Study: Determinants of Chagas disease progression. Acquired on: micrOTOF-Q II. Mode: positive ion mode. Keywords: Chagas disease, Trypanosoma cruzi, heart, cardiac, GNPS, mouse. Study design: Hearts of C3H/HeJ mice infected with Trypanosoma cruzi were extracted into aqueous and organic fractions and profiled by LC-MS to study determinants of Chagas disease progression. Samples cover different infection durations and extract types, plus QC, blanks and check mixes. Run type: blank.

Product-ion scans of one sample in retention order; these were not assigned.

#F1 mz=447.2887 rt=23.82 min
445.512 (8), 445.710 (100)

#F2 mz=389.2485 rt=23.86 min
331.534 (11), 341.529 (14), 387.622 (100)

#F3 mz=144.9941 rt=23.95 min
104.073 (19), 106.074 (4), 122.099 (100), 124.099 (53), 132.106 (19), 133.108 (6), 134.104 (15)

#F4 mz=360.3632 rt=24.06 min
91.158 (22), 245.341 (6), 255.413 (8), 268.568 (100), 269.574 (39), 313.507 (18), 357.606 (8)

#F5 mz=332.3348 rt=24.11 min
91.159 (28), 240.515 (100), 241.520 (17), 329.523 (15)

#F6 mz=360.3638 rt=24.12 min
91.161 (28), 255.419 (4), 268.575 (100), 269.578 (25), 313.516 (14)

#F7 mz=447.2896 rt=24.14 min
444.808 (9), 444.930 (11), 445.712 (100)

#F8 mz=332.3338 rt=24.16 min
91.161 (28), 240.514 (100), 241.517 (24), 329.525 (9), 330.528 (4)

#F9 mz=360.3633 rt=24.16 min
91.161 (35), 244.356 (6), 255.408 (8), 268.573 (100), 269.581 (12), 270.575 (7), 289.437 (4), 313.513 (23), 357.547 (6), 357.628 (7), 358.613 (7)

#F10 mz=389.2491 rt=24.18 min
215.344 (13), 217.324 (17), 289.435 (12), 331.461 (12), 331.535 (14), 387.623 (100)

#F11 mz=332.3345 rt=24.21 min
91.159 (30), 92.166 (6), 240.512 (100), 241.517 (17), 261.393 (5), 329.518 (5), 330.522 (3), 330.665 (3)

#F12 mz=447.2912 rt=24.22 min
333.312 (15), 445.721 (100)

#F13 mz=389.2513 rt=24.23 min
287.431 (25), 304.449 (16), 341.549 (14), 343.544 (12), 387.620 (100)

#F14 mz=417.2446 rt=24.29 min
313.511 (29), 329.527 (11), 369.600 (11), 371.608 (83), 415.711 (100)

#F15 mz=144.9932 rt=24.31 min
104.074 (22), 106.073 (5), 122.100 (100), 124.100 (19), 132.106 (19)

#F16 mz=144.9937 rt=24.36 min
104.074 (24), 106.077 (5), 122.099 (100), 124.099 (55), 132.107 (35), 134.106 (6)

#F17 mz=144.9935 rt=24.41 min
104.076 (24), 106.072 (15), 122.099 (100), 123.103 (5), 124.099 (30), 132.103 (35), 134.107 (14)

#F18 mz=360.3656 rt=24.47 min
91.159 (28), 255.423 (5), 268.569 (100), 269.577 (15), 313.506 (16), 314.528 (7), 358.722 (5)

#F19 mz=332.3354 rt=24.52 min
91.159 (29), 240.512 (100), 241.515 (12), 329.518 (6), 330.529 (8), 330.635 (3)

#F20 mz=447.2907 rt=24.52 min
445.713 (100)

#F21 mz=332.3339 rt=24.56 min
91.159 (15), 240.512 (100), 241.510 (16), 273.438 (4), 329.523 (8)

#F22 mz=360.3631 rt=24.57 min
91.160 (27), 255.414 (10), 268.570 (100), 269.576 (12), 289.456 (5), 313.505 (9), 314.509 (7), 357.596 (11)

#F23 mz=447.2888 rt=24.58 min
445.716 (100)

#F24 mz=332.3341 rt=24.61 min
91.160 (47), 240.513 (100), 241.517 (17), 259.429 (5), 329.519 (12), 330.521 (11), 330.650 (7)

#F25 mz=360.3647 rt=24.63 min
91.158 (23), 115.200 (5), 255.419 (5), 268.571 (100), 269.577 (28), 287.427 (4), 289.466 (4), 313.511 (16), 314.518 (4)

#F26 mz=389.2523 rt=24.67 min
287.446 (25), 317.508 (18), 387.619 (100)

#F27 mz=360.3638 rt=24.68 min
91.158 (25), 268.572 (100), 269.579 (13), 289.460 (4), 305.476 (3), 313.506 (20), 314.510 (6), 357.534 (5)

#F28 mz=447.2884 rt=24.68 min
255.413 (15), 277.388 (30), 345.528 (29), 377.538 (14), 399.629 (11), 445.714 (100)

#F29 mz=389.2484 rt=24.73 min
287.443 (18), 296.593 (12), 326.099 (16), 341.542 (13), 387.619 (100)

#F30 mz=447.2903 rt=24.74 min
403.672 (7), 445.720 (100)

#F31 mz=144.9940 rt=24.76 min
104.076 (16), 122.101 (100), 124.098 (37), 132.105 (28), 134.115 (4)

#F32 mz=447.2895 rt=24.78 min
390.693 (9), 445.723 (100)

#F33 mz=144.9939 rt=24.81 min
104.077 (9), 106.074 (7), 122.100 (100), 123.103 (5), 124.098 (61), 132.106 (29), 134.106 (18)

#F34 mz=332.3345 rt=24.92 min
91.159 (45), 240.513 (100), 241.518 (11), 329.527 (15), 330.544 (6)

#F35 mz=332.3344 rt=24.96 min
91.160 (35), 92.170 (9), 179.305 (6), 240.513 (100), 241.516 (28), 271.419 (5), 329.511 (12)

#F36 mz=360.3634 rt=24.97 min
91.159 (41), 92.165 (4), 268.572 (100), 269.573 (27), 270.584 (10), 313.515 (11), 314.514 (4), 344.648 (4)

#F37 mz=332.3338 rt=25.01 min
91.160 (33), 92.163 (6), 240.513 (100), 241.417 (3), 241.522 (11), 273.454 (6), 329.522 (8)

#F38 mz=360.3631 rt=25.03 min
91.159 (27), 255.420 (4), 268.572 (100), 269.574 (23), 313.515 (19), 358.704 (6)

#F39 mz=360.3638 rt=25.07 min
91.159 (48), 255.423 (8), 268.571 (100), 269.577 (21), 313.518 (36)

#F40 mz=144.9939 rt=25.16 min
104.074 (29), 105.075 (4), 122.100 (100), 123.107 (5), 124.099 (56), 132.105 (38), 133.112 (5), 134.105 (15)

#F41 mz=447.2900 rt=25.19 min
444.786 (15), 445.703 (100)

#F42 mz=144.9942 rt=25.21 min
104.073 (14), 106.076 (5), 122.100 (100), 124.102 (25), 132.107 (29), 134.102 (11)

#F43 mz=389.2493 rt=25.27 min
287.429 (14), 331.539 (38), 332.512 (14), 387.619 (100)

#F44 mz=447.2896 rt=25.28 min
445.238 (9), 445.713 (100)

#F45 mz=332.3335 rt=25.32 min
91.158 (24), 92.159 (7), 240.512 (100), 241.517 (9), 329.516 (7)

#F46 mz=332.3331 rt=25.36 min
91.158 (30), 92.162 (15), 240.513 (100), 241.512 (28), 329.520 (12)

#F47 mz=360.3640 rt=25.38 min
91.159 (37), 255.410 (4), 268.571 (100), 269.575 (21), 270.582 (10), 313.512 (22), 358.706 (12)

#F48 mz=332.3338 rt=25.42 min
91.159 (54), 240.510 (100), 241.519 (4), 273.396 (6), 329.529 (21), 330.535 (7)

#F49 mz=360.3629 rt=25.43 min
91.159 (26), 268.570 (100), 269.578 (24), 313.504 (49), 314.514 (7)

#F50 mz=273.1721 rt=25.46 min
230.368 (43), 271.427 (100)

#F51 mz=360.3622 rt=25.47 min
91.160 (38), 255.418 (6), 268.569 (100), 269.572 (23), 313.510 (20), 315.479 (6), 357.608 (5)
